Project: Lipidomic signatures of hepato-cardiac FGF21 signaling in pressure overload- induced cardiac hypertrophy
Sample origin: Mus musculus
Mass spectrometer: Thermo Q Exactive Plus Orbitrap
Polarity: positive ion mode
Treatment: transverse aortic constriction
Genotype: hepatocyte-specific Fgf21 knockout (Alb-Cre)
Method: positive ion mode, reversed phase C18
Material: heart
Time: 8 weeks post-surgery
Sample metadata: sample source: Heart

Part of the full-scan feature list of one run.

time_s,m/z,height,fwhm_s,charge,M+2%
745,159.121,4.3e5,26,-,-
747,259.165,4.3e5,11,-,-
749,193.097,4.3e5,19,-,-
749,236.140,4.2e5,67,-,-
750,748.623,8.2e5,30,-,-
750,304.202,5.8e5,30,-,-
754,340.394,4.5e5,19,-,-
754,241.166,4.5e5,18,-,-
754,319.261,4.1e5,11,-,-
754,189.103,3.8e5,11,-,-
756,152.127,4.0e5,11,-,-
758,178.108,5.5e5,118,-,-
758,214.192,4.3e5,22,-,-
760,252.182,5.7e5,245,-,-
760,284.197,4.0e5,13,-,-
760,238.180,3.8e5,15,-,-
761,230.186,4.9e5,9,-,-
761,187.108,4.8e5,28,-,-
763,704.560,4.7e5,9,-,-
763,265.166,3.9e5,13,-,-
765,236.187,9.7e5,156,-,-
765,211.156,4.3e5,15,-,-
767,280.238,4.4e5,41,-,-
767,256.166,4.1e5,22,-,-
767,231.161,3.9e5,15,-,-
769,287.212,4.1e5,19,-,-
771,272.212,4.5e5,19,-,-
771,181.145,4.1e5,22,-,-
772,291.254,6.4e5,220,-,-
772,178.108,5.2e5,17,-,-
772,197.184,4.9e5,8,-,-
774,238.199,4.5e5,8,-,-
778,261.243,5.2e5,35,-,-
780,162.111,7.0e5,61,-,-
780,308.197,4.2e5,20,-,-
782,183.157,5.3e5,136,-,-
784,774.639,6.4e5,13,-,-
785,749.546,8.2e5,20,-,-
785,285.181,5.4e5,140,-,-
787,396.332,7.7e5,61,-,-
